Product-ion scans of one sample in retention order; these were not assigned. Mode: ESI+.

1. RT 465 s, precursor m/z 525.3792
dominant, over 50%: 523.358
minor, 5 to 20%: 102.077; 117.076; 126.068; 153.095; 165.094; 187.118; 211.094; 253.134; 255.184; 267.127; 365.142; 509.411; 523.248

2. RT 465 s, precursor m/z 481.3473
dominant, over 50%: 481.349
minor, 5 to 20%: 479.323
trace, up to 5%: 127.030; 153.166; 189.110; 264.244; 265.231; 282.276; 353.199; 368.186; 441.251; 466.377; 479.258; 479.378

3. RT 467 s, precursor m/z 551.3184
dominant, over 50%: 95.033; 227.132; 253.124; 259.056; 311.073; 313.163; 385.062; 477.266; 549.377
major, 20 to 50%: 181.127; 233.148; 299.175; 367.143; 549.331

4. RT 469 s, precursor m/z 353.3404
dominant, over 50%: 95.090; 327.229; 331.296
major, 20 to 50%: 97.096; 155.173; 184.061; 213.175; 235.129; 241.197; 249.945; 283.155; 319.275; 325.257; 335.334

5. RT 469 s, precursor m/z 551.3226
dominant, over 50%: 551.322
minor, 5 to 20%: 212.114; 221.086; 261.101; 451.271; 477.255; 512.326; 527.011; 535.366; 549.307; 549.375
trace, up to 5%: 225.148; 275.165; 549.148

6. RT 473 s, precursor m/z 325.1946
dominant, over 50%: 325.198
minor, 5 to 20%: 105.072; 219.831; 227.171; 228.061; 229.175; 253.120; 265.250; 269.197; 270.149; 289.276; 309.292
trace, up to 5%: 217.160; 240.167

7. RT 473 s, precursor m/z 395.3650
dominant, over 50%: 395.361
minor, 5 to 20%: 97.101; 105.070; 108.083; 159.114; 183.111; 199.154; 201.163; 227.189; 235.241; 242.199; 255.217; 273.269; 393.362

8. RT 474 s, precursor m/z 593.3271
dominant, over 50%: 593.332
minor, 5 to 20%: 149.063; 149.132; 337.090; 337.267; 456.274; 481.211; 537.264; 537.297; 538.274; 590.337; 591.271; 591.307; 591.363

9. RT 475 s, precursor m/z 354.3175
dominant, over 50%: 354.323
major, 20 to 50%: 153.112; 331.234; 331.276; 331.317
minor, 5 to 20%: 125.128; 141.165; 155.977; 161.094; 174.975; 225.220; 285.262; 335.207; 336.317

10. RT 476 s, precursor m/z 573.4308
dominant, over 50%: 573.437
major, 20 to 50%: 365.141
minor, 5 to 20%: 89.060; 115.063; 117.095; 205.120; 261.106; 267.109; 337.020; 337.072; 337.097; 367.135; 412.364; 431.299

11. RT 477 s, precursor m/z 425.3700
dominant, over 50%: 425.373
major, 20 to 50%: 107.085; 231.203; 245.195; 259.246; 407.375; 423.318
minor, 5 to 20%: 91.056; 149.133; 180.984; 227.174; 273.222; 407.336; 408.351

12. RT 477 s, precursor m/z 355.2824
dominant, over 50%: 98.106; 197.141; 225.221; 318.324; 331.279; 332.303
major, 20 to 50%: 279.215; 308.892; 327.025; 331.319; 333.305; 336.332; 338.339; 353.188

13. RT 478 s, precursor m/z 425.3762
dominant, over 50%: 107.090; 112.044; 121.104; 179.106; 180.971; 191.173; 219.197; 237.160; 253.222; 291.229; 326.281; 361.310; 423.243; 423.339

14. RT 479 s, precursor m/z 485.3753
dominant, over 50%: 485.370
minor, 5 to 20%: 113.058; 171.029; 174.068; 193.157; 228.081; 239.238; 241.225; 369.256; 407.283; 425.329; 427.347; 441.284; 466.380

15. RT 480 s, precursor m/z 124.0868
dominant, over 50%: 124.087
minor, 5 to 20%: 123.069; 123.954; 124.169

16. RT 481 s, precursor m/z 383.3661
dominant, over 50%: 110.099; 151.117; 163.154; 173.132; 187.147; 189.159; 204.178; 219.206; 229.174; 262.240; 301.277; 339.305; 340.272; 365.361

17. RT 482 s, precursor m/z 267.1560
dominant, over 50%: 267.156
minor, 5 to 20%: 235.151; 249.136; 251.204; 265.138

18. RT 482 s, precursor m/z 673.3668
dominant, over 50%: 673.370
major, 20 to 50%: 407.200
minor, 5 to 20%: 171.077; 217.983; 233.179; 243.164; 253.138; 263.153; 307.132; 315.091; 408.204; 543.246; 543.375; 671.463

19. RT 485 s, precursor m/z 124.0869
dominant, over 50%: 124.088
minor, 5 to 20%: 123.092; 123.965

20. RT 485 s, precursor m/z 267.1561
dominant, over 50%: 267.155
major, 20 to 50%: 99.040
minor, 5 to 20%: 202.993; 249.140; 265.122

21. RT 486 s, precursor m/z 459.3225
dominant, over 50%: 459.324
major, 20 to 50%: 457.358
minor, 5 to 20%: 135.119; 137.137; 169.127; 174.080; 177.157; 208.145; 291.238; 439.334; 440.340; 441.354; 443.293
trace, up to 5%: 201.117

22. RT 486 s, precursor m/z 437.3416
dominant, over 50%: 437.337
minor, 5 to 20%: 161.087; 162.128; 257.762; 259.212; 279.279; 334.170; 377.344; 393.303; 417.343; 419.341; 419.385; 421.341; 423.345

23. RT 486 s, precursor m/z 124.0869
dominant, over 50%: 124.086
minor, 5 to 20%: 123.094; 123.965; 124.035; 124.051

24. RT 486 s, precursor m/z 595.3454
dominant, over 50%: 595.341
minor, 5 to 20%: 165.023; 431.377; 540.300; 593.441
trace, up to 5%: 123.116; 144.082; 233.079; 237.118; 267.248; 295.162; 368.338; 574.380; 593.326

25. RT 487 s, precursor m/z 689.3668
dominant, over 50%: 689.357
major, 20 to 50%: 479.249
minor, 5 to 20%: 157.116; 225.087; 233.158; 291.220; 295.216; 313.190; 389.259; 424.235; 601.434; 672.381; 685.441; 687.497

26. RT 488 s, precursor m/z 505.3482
dominant, over 50%: 505.354
major, 20 to 50%: 135.033; 140.120; 151.085; 311.120; 389.274; 463.357; 481.368; 502.354
minor, 5 to 20%: 167.132; 182.123; 297.258; 377.329; 481.167

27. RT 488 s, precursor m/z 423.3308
dominant, over 50%: 423.326
minor, 5 to 20%: 152.978; 161.136; 180.986; 186.974; 205.164; 213.167; 215.166; 217.194; 241.201; 259.221; 271.206; 365.120; 367.189

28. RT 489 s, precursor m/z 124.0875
dominant, over 50%: 124.086
minor, 5 to 20%: 124.136; 124.469
trace, up to 5%: 124.334

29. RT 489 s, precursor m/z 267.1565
dominant, over 50%: 267.157
major, 20 to 50%: 95.088

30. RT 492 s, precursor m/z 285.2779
dominant, over 50%: 285.274
minor, 5 to 20%: 89.063; 97.070; 101.058; 125.069; 143.131; 269.248

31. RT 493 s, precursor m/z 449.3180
dominant, over 50%: 449.318
minor, 5 to 20%: 95.050; 177.164; 247.205; 257.218; 290.065; 382.324; 415.398; 431.382; 433.282; 447.326; 447.364
trace, up to 5%: 369.273; 446.258

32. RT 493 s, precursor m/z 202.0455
dominant, over 50%: 137.963; 162.095; 187.959

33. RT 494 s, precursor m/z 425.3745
dominant, over 50%: 425.372
major, 20 to 50%: 205.199; 329.278; 407.369
minor, 5 to 20%: 95.084; 143.071; 173.130; 177.164; 189.164; 203.180; 207.173; 231.211; 311.276; 329.252

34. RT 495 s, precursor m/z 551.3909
dominant, over 50%: 551.388
minor, 5 to 20%: 124.036; 133.039; 211.127; 217.131; 221.133; 275.156; 377.253; 463.286; 486.784; 535.391; 549.336; 549.379; 549.435

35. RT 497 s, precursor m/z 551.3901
dominant, over 50%: 117.094; 171.117; 187.079; 273.156; 476.317; 534.419; 537.013; 549.362; 549.389
major, 20 to 50%: 233.064; 265.148; 283.269; 391.255; 511.340

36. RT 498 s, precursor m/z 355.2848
dominant, over 50%: 355.284
major, 20 to 50%: 299.275
minor, 5 to 20%: 85.087; 139.146; 222.052; 319.331; 334.305; 338.366; 339.324

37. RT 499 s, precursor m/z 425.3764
dominant, over 50%: 161.132; 189.161; 205.194; 407.348; 423.353
major, 20 to 50%: 107.081; 119.082; 159.119; 161.106; 163.147; 180.996; 191.181; 203.179; 231.214

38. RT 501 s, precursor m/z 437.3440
dominant, over 50%: 205.158; 437.345
major, 20 to 50%: 159.074; 165.124; 173.135; 187.160; 215.110; 245.219; 267.273; 273.174; 287.233; 341.253; 342.252; 421.332

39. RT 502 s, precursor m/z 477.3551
dominant, over 50%: 477.354
minor, 5 to 20%: 133.099; 202.176; 423.321
trace, up to 5%: 127.151; 161.097; 171.069; 215.188; 337.104; 355.046; 431.269; 461.403; 474.808; 475.380

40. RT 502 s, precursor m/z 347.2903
dominant, over 50%: 347.290
minor, 5 to 20%: 109.101; 191.141; 265.133; 293.139; 345.163
trace, up to 5%: 163.138; 331.292

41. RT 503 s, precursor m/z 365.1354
dominant, over 50%: 365.137
minor, 5 to 20%: 293.128
trace, up to 5%: 213.132; 236.231; 238.125; 243.080; 331.258; 349.333; 363.373

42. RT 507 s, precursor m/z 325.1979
dominant, over 50%: 325.199
minor, 5 to 20%: 111.114; 153.130; 225.118; 267.191; 323.149
trace, up to 5%: 219.119; 243.884; 269.139; 299.742

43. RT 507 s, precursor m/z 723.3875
dominant, over 50%: 723.391
minor, 5 to 20%: 465.192; 555.210; 611.276; 667.323; 721.407; 721.521
trace, up to 5%: 337.168; 401.227; 443.071; 499.163; 611.227; 667.282; 668.335

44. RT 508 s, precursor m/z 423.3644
dominant, over 50%: 219.172; 237.050; 245.190; 421.338
major, 20 to 50%: 109.100; 162.124; 191.181; 283.257; 285.233; 299.240; 327.265; 328.274; 339.253; 406.338

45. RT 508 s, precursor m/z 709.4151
dominant, over 50%: 707.397; 709.418
major, 20 to 50%: 707.472
minor, 5 to 20%: 175.134; 203.137; 337.113; 365.125; 533.361; 534.381; 579.278; 651.331; 653.355; 654.328; 707.299

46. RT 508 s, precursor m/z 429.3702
dominant, over 50%: 427.358
major, 20 to 50%: 83.079; 83.090; 95.085; 97.063; 161.128; 175.112; 176.117; 243.166; 247.238; 257.194; 283.235; 411.367; 427.292

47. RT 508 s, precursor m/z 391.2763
dominant, over 50%: 149.006; 149.023; 167.032
major, 20 to 50%: 168.034; 207.203
minor, 5 to 20%: 109.063; 123.073; 148.982; 150.008; 157.106; 179.173; 210.098; 239.153; 281.116

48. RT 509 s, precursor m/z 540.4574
dominant, over 50%: 540.456
major, 20 to 50%: 138.085
minor, 5 to 20%: 101.075; 111.073; 126.093; 138.066; 156.101; 167.082; 174.114; 185.065; 245.135; 284.282; 522.397; 522.460

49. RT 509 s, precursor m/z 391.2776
dominant, over 50%: 149.020; 167.041
major, 20 to 50%: 148.995; 150.030; 167.977; 168.042; 221.090; 225.171; 247.227; 279.152; 331.071; 373.325; 377.333; 389.390

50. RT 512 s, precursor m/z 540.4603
dominant, over 50%: 540.461
minor, 5 to 20%: 110.096; 138.089; 139.087; 174.112; 191.102; 211.133; 281.296; 282.288; 299.268; 504.419; 522.453; 523.462; 538.545

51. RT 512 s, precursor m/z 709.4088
dominant, over 50%: 365.131; 707.388; 709.399
major, 20 to 50%: 189.044; 275.052; 283.258; 284.270; 285.272; 329.226; 365.076; 407.368; 527.264; 706.559; 707.509

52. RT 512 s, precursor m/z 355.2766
dominant, over 50%: 355.279
minor, 5 to 20%: 85.102; 97.093; 143.104; 178.983; 295.297; 353.270; 353.294

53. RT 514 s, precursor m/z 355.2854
dominant, over 50%: 95.087; 123.111; 127.101; 193.189; 212.004; 222.057; 353.224
major, 20 to 50%: 211.794; 353.264

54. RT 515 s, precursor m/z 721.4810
dominant, over 50%: 721.478
minor, 5 to 20%: 115.076; 117.098; 157.116; 159.105; 167.136; 184.075; 201.149; 233.175; 337.152; 565.215; 719.435; 719.481; 719.576

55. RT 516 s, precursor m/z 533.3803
dominant, over 50%: 109.063; 149.074; 187.149; 199.179; 212.110; 275.128; 285.267; 301.213; 317.226; 325.196; 428.708; 531.367; 531.411
major, 20 to 50%: 474.298

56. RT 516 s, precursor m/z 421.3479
dominant, over 50%: 179.105; 180.995
major, 20 to 50%: 99.045; 161.126; 162.076; 162.140; 164.110; 191.159; 217.132; 219.173; 231.168; 373.302; 403.285; 419.327

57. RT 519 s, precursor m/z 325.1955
dominant, over 50%: 173.081; 239.180; 278.029; 285.259; 318.997; 323.155

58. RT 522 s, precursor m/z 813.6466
dominant, over 50%: 813.638
minor, 5 to 20%: 177.089; 184.080; 305.079; 365.129; 595.278; 811.548; 811.623
trace, up to 5%: 217.050; 288.954; 343.218; 364.989; 368.999; 441.260

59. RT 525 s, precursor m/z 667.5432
dominant, over 50%: 667.542
minor, 5 to 20%: 161.084; 165.074; 227.105; 227.177; 283.237; 381.221; 384.137; 397.256; 410.252; 461.321; 629.472; 651.438; 665.446

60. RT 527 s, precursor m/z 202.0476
dominant, over 50%: 202.049
major, 20 to 50%: 178.942
minor, 5 to 20%: 161.020

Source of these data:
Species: Homo sapiens
Instrument: maXis
Treatment: decomposition of donor body outdoors
Method: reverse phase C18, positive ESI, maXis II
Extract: 80% methanol
Clinical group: deceased
Material: skin swab
Study: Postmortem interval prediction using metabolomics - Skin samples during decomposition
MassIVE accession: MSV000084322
